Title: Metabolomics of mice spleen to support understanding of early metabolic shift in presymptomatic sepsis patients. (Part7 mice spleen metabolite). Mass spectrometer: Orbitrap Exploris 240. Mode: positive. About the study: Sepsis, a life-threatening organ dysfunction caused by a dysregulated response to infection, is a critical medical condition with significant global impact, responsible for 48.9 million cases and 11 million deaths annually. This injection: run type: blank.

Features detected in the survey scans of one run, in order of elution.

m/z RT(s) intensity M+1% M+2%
514.377 659 9.1e4 67 -
168.102 659 6.4e4 - -
732.547 660 3.0e5 50 -
136.990 660 7.8e4 - -
619.528 660 5.9e4 - -
492.364 661 1.1e5 - -
804.489 661 7.5e4 - -
688.521 661 3.9e5 44 -
540.411 661 2.1e5 37 -
664.427 661 1.5e5 - -
461.363 661 9.9e4 - -
272.258 661 9.9e4 - -
365.303 661 9.6e4 - -
246.178 661 7.0e4 - -
300.290 661 7.0e4 - -
347.125 661 6.0e4 - -
237.221 662 1.8e5 - -
89.085 662 7.9e4 - -
248.258 662 7.7e4 - -
187.133 662 7.1e4 - -
470.812 662 6.3e4 - -
320.920 662 5.3e4 - -
255.232 663 4.1e5 - -
584.473 663 2.4e5 31 -
470.351 663 1.1e5 - -
242.248 663 1.1e5 - -
85.101 663 1.1e5 - -
521.773 663 7.3e4 - -
199.133 663 6.7e4 - -
485.306 663 3.6e5 35 -
653.406 663 7.3e4 - -
253.946 663 5.8e4 - -
154.123 663 5.5e4 - -
952.578 664 2.4e5 76 -
265.252 664 6.5e4 - -
496.385 665 2.1e5 - -
716.516 665 1.2e5 - -
286.274 665 1.0e5 - -
535.335 665 8.1e4 - -
127.112 665 7.6e4 - -
131.070 665 7.4e4 - -
71.086 665 2.6e5 - -
463.293 665 1.3e5 - -
167.034 665 9.4e4 - -
281.912 665 8.3e4 - -
113.096 665 6.6e4 - -
908.552 666 3.0e5 55 -
429.240 666 1.8e5 - -
708.456 666 1.1e5 - -
135.117 666 7.4e4 - -
337.272 666 6.9e4 - -
215.126 666 6.5e4 - -
326.147 666 6.5e4 - -
287.269 666 6.1e4 - -
672.490 667 1.7e5 - -
422.327 667 1.3e5 - -
628.500 667 8.7e4 - -
331.889 667 6.9e4 - -
230.890 667 5.7e4 - -
452.358 667 1.2e5 - -
185.154 667 7.4e4 - -
97.101 667 6.8e4 - -
257.248 667 6.7e4 - -
361.222 667 6.6e4 - -
358.368 668 2.0e5 - -
229.143 668 6.3e4 - -
114.066 668 6.1e4 - -
700.264 669 2.5e5 - -
628.463 669 1.9e5 33 -
287.149 669 8.2e4 - -
152.969 669 7.5e4 - -
113.132 669 7.1e4 - -
139.075 669 5.8e4 - -
312.362 669 1.9e5 - -
746.563 669 9.5e4 - -
752.483 669 7.7e4 - -
244.227 669 5.7e4 - -
352.321 670 8.1e4 - -
103.050 670 6.8e4 - -
187.096 670 6.4e4 - -
513.322 671 1.0e5 - -
292.285 671 3.7e5 - -
584.437 671 2.2e5 - -
297.241 671 2.1e5 - -
407.337 671 1.1e5 - -
306.300 671 7.9e4 - -
631.392 671 7.5e4 - -
528.768 671 7.1e4 - -
285.206 671 6.7e4 - -
184.133 671 5.9e4 - -
197.117 671 5.8e4 - -
268.227 671 5.6e4 - -
512.316 672 1.2e5 - -
267.231 672 7.8e4 - -
154.123 672 7.4e4 - -
359.243 672 7.3e4 - -
148.097 672 6.1e4 - -
659.288 672 3.3e5 - -
637.305 672 2.6e5 38 -
675.262 672 1.5e5 - -
255.158 672 8.7e4 - -
668.347 672 8.0e4 - -
213.160 672 7.6e4 - -
270.279 672 5.5e4 - -
699.267 673 2.9e5 - -
313.310 673 7.7e4 - -
207.159 673 7.0e4 - -
150.112 673 6.6e4 - -
263.237 673 6.5e4 - -
471.796 673 5.6e4 - -
776.473 674 4.1e5 50 17
143.070 674 7.6e4 - -
257.247 674 7.1e4 - -
84.044 674 6.2e4 - -
343.296 674 5.8e4 - -
492.364 674 9.3e4 - -
103.075 674 6.8e4 - -
88.022 674 6.7e4 - -
609.880 674 6.6e4 - -
481.890 674 5.4e4 - -
732.447 675 4.0e5 49 -
389.306 675 1.2e5 - -
446.801 675 7.7e4 - -
521.829 675 7.6e4 - -
225.185 675 7.3e4 - -
309.240 676 1.2e5 - -
470.351 676 1.1e5 - -
237.221 676 9.5e4 - -
98.079 676 8.2e4 - -
249.206 676 7.8e4 - -
183.174 676 7.0e4 - -
557.348 676 1.1e5 - -
760.463 676 7.4e4 - -
573.358 676 7.1e4 - -
556.342 677 1.2e5 - -
315.253 677 9.6e4 - -
684.203 677 6.4e4 - -
617.385 678 6.8e4 - -
587.868 678 6.6e4 - -
196.126 678 5.9e4 - -
688.421 678 3.5e5 46 -
426.324 678 1.4e5 - -
448.336 678 1.1e5 - -
472.780 678 9.7e4 - -
440.869 678 6.1e4 - -
113.096 678 5.8e4 - -
311.294 678 5.7e4 - -
131.070 678 5.3e4 - -
280.263 679 2.0e5 - -
601.373 679 1.3e5 - -
665.460 679 1.2e5 - -
551.346 679 9.4e4 - -
527.434 679 8.1e4 - -
619.528 679 7.3e4 - -
139.075 679 6.8e4 - -
267.268 679 6.7e4 - -
503.799 679 5.4e4 - -
644.395 680 2.3e5 60 -
600.368 680 1.9e5 - -
579.362 680 9.7e4 - -
615.455 680 7.6e4 - -
343.296 680 6.9e4 - -
469.295 680 6.7e4 - -
127.075 680 6.3e4 - -
185.154 680 5.9e4 - -
243.195 680 8.2e4 - -
478.368 680 7.5e4 - -
119.086 680 7.0e4 - -
347.125 680 6.9e4 - -
349.238 681 1.7e5 - -
834.615 681 9.6e4 - -
595.371 681 7.7e4 - -
491.309 681 7.1e4 - -
631.392 681 7.1e4 - -
384.838 681 5.9e4 - -
790.589 682 1.7e5 - -
479.371 682 9.8e4 - -
99.080 682 8.8e4 - -
142.086 682 6.4e4 - -
694.496 682 1.5e5 - -
691.350 682 1.4e5 - -
327.078 682 8.7e4 - -
404.311 682 8.0e4 - -
163.075 682 7.2e4 - -
306.300 682 7.1e4 - -
155.047 682 6.7e4 - -
514.377 682 6.5e4 - -
282.204 682 5.7e4 - -
272.258 683 6.2e4 - -
281.211 683 5.6e4 - -
253.180 684 8.3e4 - -
431.777 684 6.0e4 - -
746.562 684 2.7e5 - -
257.190 684 8.4e4 - -
518.812 684 8.2e4 - -
67.054 684 5.6e4 - -
289.274 685 2.3e5 - -
434.852 685 8.9e4 - -
213.185 685 6.8e4 - -
143.107 685 6.7e4 - -
